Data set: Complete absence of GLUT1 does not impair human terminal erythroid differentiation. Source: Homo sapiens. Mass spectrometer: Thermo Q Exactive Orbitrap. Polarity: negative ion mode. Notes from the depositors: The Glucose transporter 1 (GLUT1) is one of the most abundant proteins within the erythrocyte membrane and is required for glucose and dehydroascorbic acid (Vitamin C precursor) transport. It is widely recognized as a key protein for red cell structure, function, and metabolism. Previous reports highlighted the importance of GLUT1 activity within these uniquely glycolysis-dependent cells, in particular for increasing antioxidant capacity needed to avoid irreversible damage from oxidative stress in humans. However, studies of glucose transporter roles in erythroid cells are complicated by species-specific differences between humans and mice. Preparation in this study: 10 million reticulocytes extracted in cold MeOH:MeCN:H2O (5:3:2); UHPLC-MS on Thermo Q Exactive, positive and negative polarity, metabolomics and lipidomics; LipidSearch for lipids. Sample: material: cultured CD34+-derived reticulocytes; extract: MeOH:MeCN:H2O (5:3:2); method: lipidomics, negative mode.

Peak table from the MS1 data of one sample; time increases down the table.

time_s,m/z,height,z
221,173.0924,2.2e4,-
221,833.5096,1.8e4,-
222,794.5477,1.9e5,1
222,851.5199,2.2e4,-
222,1158.1706,1.8e4,-
222,280.0243,1.7e4,-
222,797.5503,3.4e4,-
222,465.4680,2.6e4,-
222,154.0500,1.7e4,-
222,207.1135,1.6e4,-
223,759.7608,6.4e4,1
223,683.5841,8.6e4,1
223,782.5436,2.9e4,-
224,195.1134,1.6e4,-
224,704.5698,1.2e5,-
224,577.5935,5.0e4,1
224,687.5789,2.0e4,-
224,287.1504,1.8e4,-
225,479.4837,4.4e4,-
225,691.5201,2.9e4,-
225,277.1446,2.0e4,-
225,188.1285,1.8e4,-
225,591.6092,5.0e4,-
225,397.3326,2.3e4,-
225,271.1917,2.1e4,-
225,780.5665,2.0e4,-
225,395.3895,1.8e4,-
225,873.5966,1.9e4,-
226,706.5724,2.3e4,-
226,831.6328,2.1e4,-
226,493.4994,1.8e4,-
226,801.8079,4.6e4,1
226,469.0296,2.1e4,-
227,641.5729,1.2e5,-
227,151.0503,1.8e4,-
227,873.8651,2.7e4,-
227,872.6523,2.5e4,-
227,240.0588,1.9e4,-
227,134.0461,1.8e4,-
227,226.9944,1.7e4,-
227,157.0609,1.7e4,-
228,847.6301,2.2e4,-
228,171.1130,1.8e4,-
228,679.5478,7.0e4,-
228,643.5765,2.5e4,-
228,507.5149,2.0e4,-
229,704.5989,2.6e4,-
229,619.6406,4.2e4,-
229,843.8544,3.8e4,1
229,421.1872,2.2e4,-
229,425.3643,1.8e4,-
230,677.5506,1.4e5,-
230,680.5505,2.9e4,-
230,633.6561,3.9e4,1
230,787.6742,2.8e4,-
230,154.0500,2.0e4,-
230,164.0821,1.8e4,-
230,761.5592,5.3e4,1
230,197.0926,2.0e4,-
230,327.1813,1.9e4,-
230,198.0767,1.7e4,-
231,411.3483,2.4e4,-
231,153.0660,2.2e4,-
231,362.0450,1.9e4,-
231,478.2166,1.7e4,-
231,269.1397,1.9e4,-
231,662.6913,1.7e4,-
231,385.1873,1.6e4,-
232,467.1237,2.4e4,-
232,885.9019,2.9e4,-
232,198.1130,1.5e4,-
233,691.5659,3.0e4,-
233,848.6684,2.2e4,-
233,376.1853,1.6e4,-
233,661.6875,3.5e4,-
233,145.8645,2.6e4,-
233,172.1416,1.6e4,-
233,167.0706,1.6e4,-
233,429.1245,1.6e4,-
233,127.0501,2.1e4,-
233,485.0039,1.9e4,-
233,398.1161,1.9e4,-
234,675.7033,3.0e4,-
234,401.2185,2.2e4,-
234,225.1493,1.8e4,-
234,343.1773,2.0e4,-
234,168.0658,1.9e4,-
234,317.1246,1.6e4,-
234,254.0421,1.5e4,-
234,561.1536,1.5e4,-
235,126.0549,2.2e4,-
235,213.9635,1.7e4,-
235,159.0767,1.6e4,-
235,773.6345,3.5e4,1
235,703.7344,2.8e4,-
235,366.2214,1.9e4,-
235,240.0585,1.8e4,-
235,211.0974,1.4e4,-
236,371.0970,4.2e4,-
236,393.1478,2.1e4,-
236,283.2287,1.8e4,-
236,821.6482,1.7e4,-
236,927.9493,2.1e4,-
236,341.1735,1.9e4,-
236,186.1129,1.9e4,-
237,786.6738,5.3e4,-
237,717.7500,3.0e4,-
237,381.3379,2.4e4,-
237,362.2866,1.9e4,-
237,155.0817,1.8e4,-
237,362.0449,1.8e4,-
237,195.1134,1.7e4,-
237,164.0821,1.7e4,-
237,259.0824,1.7e4,-
237,567.0067,1.7e4,-
237,183.0041,1.7e4,-
237,235.1337,1.6e4,-
237,289.0317,1.5e4,-
238,188.1286,1.7e4,-
238,156.0657,1.7e4,-
238,385.1873,1.6e4,-
238,198.1130,1.5e4,-
238,369.1924,1.4e4,-
238,785.6711,8.6e4,-
238,860.7102,2.1e4,-
239,269.1509,2.0e4,-
239,343.1773,1.8e4,-
239,197.1542,1.6e4,-
239,341.2701,2.2e4,-
239,269.1762,1.6e4,-
239,299.1139,1.5e4,-
239,745.7816,2.2e4,-
239,969.9961,2.0e4,-
239,271.1556,1.8e4,-
240,425.1854,3.9e4,-
240,759.7966,1.7e4,-
240,253.1448,1.6e4,-
240,213.9634,1.6e4,-
240,453.3955,1.5e4,-
241,145.8644,3.1e4,-
241,859.7082,2.5e4,-
241,198.0767,1.7e4,-
241,270.2157,1.5e4,-
241,180.1023,1.5e4,-
242,168.0658,1.9e4,-
242,159.0766,1.7e4,-
242,240.9248,1.6e4,-
242,227.9729,1.4e4,-
242,231.1236,2.2e4,-
242,371.0661,2.0e4,-
242,375.2940,1.7e4,-
242,348.0719,1.5e4,-
243,153.0912,1.9e4,-
243,151.0503,1.9e4,-
243,383.2809,1.5e4,-
244,297.1346,1.8e4,-
244,254.0422,1.8e4,-
244,195.8507,1.8e4,-
244,299.2231,1.7e4,-
244,212.1289,1.7e4,-
244,519.3908,1.6e4,-
244,195.1386,1.4e4,-
244,165.0660,1.8e4,-
244,194.8529,1.7e4,-
244,211.0972,1.7e4,-
244,197.0926,1.6e4,-
244,536.4071,1.6e4,-
244,362.0449,1.6e4,-
244,171.1131,1.5e4,-
244,243.9676,1.5e4,-
245,264.9499,1.7e4,-
245,178.9775,1.6e4,-
245,155.0816,1.5e4,-
245,198.1131,1.5e4,-
245,308.0069,2.2e4,-
245,167.0705,1.8e4,-
245,385.1874,1.8e4,-
245,270.2157,1.7e4,-
246,348.0718,1.6e4,-
247,367.2619,2.9e4,-
247,761.5581,2.2e4,-
247,481.3025,1.9e4,-
247,347.0354,1.6e4,-
247,145.8644,3.7e4,-
247,193.0862,1.9e4,-
247,155.1068,1.3e4,-
247,413.2186,1.8e4,-
247,299.0444,1.7e4,-
247,213.9634,1.7e4,-
247,311.2230,1.6e4,-
248,141.0910,1.6e4,-
248,283.1664,1.5e4,-
248,407.2658,5.3e4,-
248,155.8647,5.2e4,-
248,319.0559,2.8e4,-
248,170.0814,2.0e4,-
248,311.1505,1.6e4,-
248,375.1664,1.6e4,-
249,181.0533,4.3e4,-
249,327.2545,2.5e4,-
249,401.1822,1.7e4,-
249,375.2018,1.5e4,-
249,343.1917,2.3e4,-
250,478.2165,2.0e4,-
250,490.2532,1.5e4,-
250,153.8676,7.5e4,-
250,221.0667,2.4e4,-
251,503.2011,2.8e4,-
251,502.2091,2.7e4,-
251,347.1716,1.6e4,-
251,330.2921,2.0e4,-
251,761.3913,1.9e4,-
251,453.3956,1.8e4,-
251,198.1130,1.7e4,-
251,750.5449,1.7e4,-
252,461.3493,1.7e4,-
252,195.1134,1.7e4,-
252,207.0698,1.6e4,-
252,519.2970,4.2e4,-
252,454.2081,2.4e4,-
252,150.8886,2.0e4,-
252,534.1348,1.9e4,-
252,141.0658,1.7e4,-
253,443.2426,4.0e4,-
253,147.8598,2.6e4,-
253,195.8506,2.1e4,-
253,266.1518,2.0e4,-
253,161.0994,1.9e4,-
253,145.8643,3.5e4,-
253,347.0354,2.0e4,-
253,968.1954,2.0e4,-
253,153.0911,1.8e4,-
253,536.4072,1.7e4,-
253,239.2016,1.4e4,-
254,135.9197,1.4e4,-
255,227.0228,2.6e4,-
255,341.1968,2.4e4,-
255,438.1078,2.1e4,-
255,606.4486,1.9e4,-
255,254.0421,1.9e4,-
255,398.1159,1.6e4,-
255,167.0705,1.6e4,-
255,512.3616,2.5e4,-
255,773.6347,1.7e4,-
255,425.3642,1.6e4,-
255,271.9410,1.6e4,-
255,194.8770,1.5e4,-
256,567.0067,2.1e4,-
256,227.9896,1.7e4,-
256,487.4016,1.6e4,-
256,347.1715,1.6e4,-
256,245.9837,1.6e4,-
256,473.2394,1.5e4,-
256,156.0172,8.9e4,-
256,200.8584,2.2e4,-
256,127.8724,2.0e4,-
256,291.1604,1.7e4,-
256,169.1225,1.6e4,-
256,442.1019,1.5e4,-
256,1160.1705,1.4e4,-
256,509.3622,1.8e5,1
256,285.2073,3.6e4,-
256,135.8937,3.1e4,-
256,534.3547,2.3e4,-
256,453.3954,1.8e4,-
256,817.5800,1.4e4,-
257,412.1616,9.7e4,-
257,366.2212,2.4e4,-
257,190.9854,1.8e4,-
257,258.9008,1.8e4,-
257,819.5510,1.8e4,-
257,311.2231,1.7e4,-
257,843.5525,1.7e4,-
257,235.1337,1.6e4,-
257,413.1550,1.3e5,-
257,239.0775,1.1e5,-
257,128.9980,3.3e4,-
257,373.3146,2.2e4,-
257,303.1451,1.6e4,-
258,166.8343,1.1e5,-
258,365.2652,7.4e4,-
258,344.0778,4.7e4,-
258,146.8657,2.9e4,-
258,1158.1712,2.3e4,-
258,431.1932,1.9e4,-
258,329.1245,1.8e4,-
258,383.3171,1.6e4,-
258,173.8849,6.6e4,-
258,391.3055,5.3e4,-
258,189.8811,3.0e4,-
258,281.1247,2.7e4,-
258,317.0588,2.3e4,-
258,475.3825,2.2e4,-
258,231.1236,1.9e4,-
258,413.0859,1.8e4,-
258,459.2244,1.7e4,-
258,195.1385,1.6e4,-
258,1028.1608,1.5e4,-
259,168.8315,5.0e4,-
259,333.1558,1.8e4,-
259,445.2088,1.7e4,-
259,167.8335,1.4e5,-
259,391.3166,4.6e4,-
259,158.0142,3.3e4,-
259,144.8686,2.9e4,-
259,150.0009,2.6e4,-
259,393.1477,2.4e4,-
259,387.1668,2.3e4,-
259,325.3114,1.9e4,-
259,299.0443,1.9e4,-
259,366.2686,1.9e4,-
259,141.0910,1.8e4,-
259,471.2609,1.7e4,-
260,171.8878,9.2e4,-
260,511.3587,7.2e4,-
260,265.9471,5.6e4,-
260,346.0750,5.0e4,-
260,1159.1699,2.7e4,1
260,440.1048,2.6e4,-
260,1157.1704,2.4e4,-
260,255.0876,2.3e4,-
260,348.0718,2.0e4,-
260,691.5658,1.8e4,-
260,250.0479,1.4e5,-
260,200.9042,6.5e4,-
260,145.8643,4.0e4,-
260,313.1659,3.7e4,-
260,373.0938,2.9e4,-
260,445.2424,2.7e4,-
260,339.2907,2.7e4,-
260,429.1245,2.4e4,-
260,587.3403,2.2e4,-
260,495.2161,1.8e4,-
260,239.2015,1.8e4,-
261,241.1445,3.1e4,-
261,341.1735,2.5e4,-
261,761.5579,2.5e4,-
261,130.9950,2.4e4,-
261,297.2800,2.2e4,-
261,1099.2020,1.6e4,-
261,501.2056,8.3e4,-
261,257.1759,3.0e4,-
261,343.1773,2.6e4,-
261,299.1139,2.1e4,-
261,297.1345,2.0e4,-
261,291.1604,1.9e4,-
261,267.1239,1.8e4,-
261,551.0330,1.5e4,-
262,467.2869,5.3e4,-
262,489.2498,5.3e4,-
262,301.1299,2.9e4,-
262,243.0873,2.7e4,-
262,465.1267,2.2e4,-
262,183.9301,2.0e4,-
262,567.0063,1.9e4,-
262,327.2178,1.8e4,-
262,481.3024,1.7e4,-
262,606.4486,1.7e4,-
262,252.0450,9.4e4,-
262,453.2050,8.6e4,-
262,209.0852,3.4e4,-
262,313.1298,2.4e4,-
262,393.9446,2.1e4,-
262,340.2035,2.1e4,-
262,536.4074,1.9e4,-
262,269.1033,1.8e4,-
262,213.9634,1.6e4,-
263,263.9500,1.6e5,-
263,227.1076,5.1e4,-
263,145.8643,3.8e4,-
263,414.1586,3.7e4,-
263,455.1659,2.9e4,-
263,371.1716,2.5e4,-
263,289.9923,1.4e4,-
263,366.1654,1.3e4,-
263,277.0670,1.4e5,-
263,478.2531,1.1e5,-
263,225.1130,2.4e4,-
263,195.1021,1.6e4,-
263,171.8335,1.5e4,-
263,215.1285,3.2e4,-
263,299.1866,2.8e4,-
263,341.2699,2.1e4,-
263,381.3742,1.6e4,-
263,375.2938,1.6e4,-
263,170.1178,1.4e4,-
264,162.9390,3.5e4,-
264,259.0824,2.3e4,-
264,235.1336,1.8e4,-
264,254.0421,1.6e4,-
264,139.0060,1.3e5,-
264,179.0739,2.1e4,-
264,311.2230,1.8e4,-
264,245.9835,1.7e4,-
265,183.0364,1.4e5,-
265,187.0605,3.4e4,-
265,227.0923,2.7e4,-
265,275.1504,2.4e4,-
265,401.1821,2.2e4,-
265,253.1447,2.1e4,-
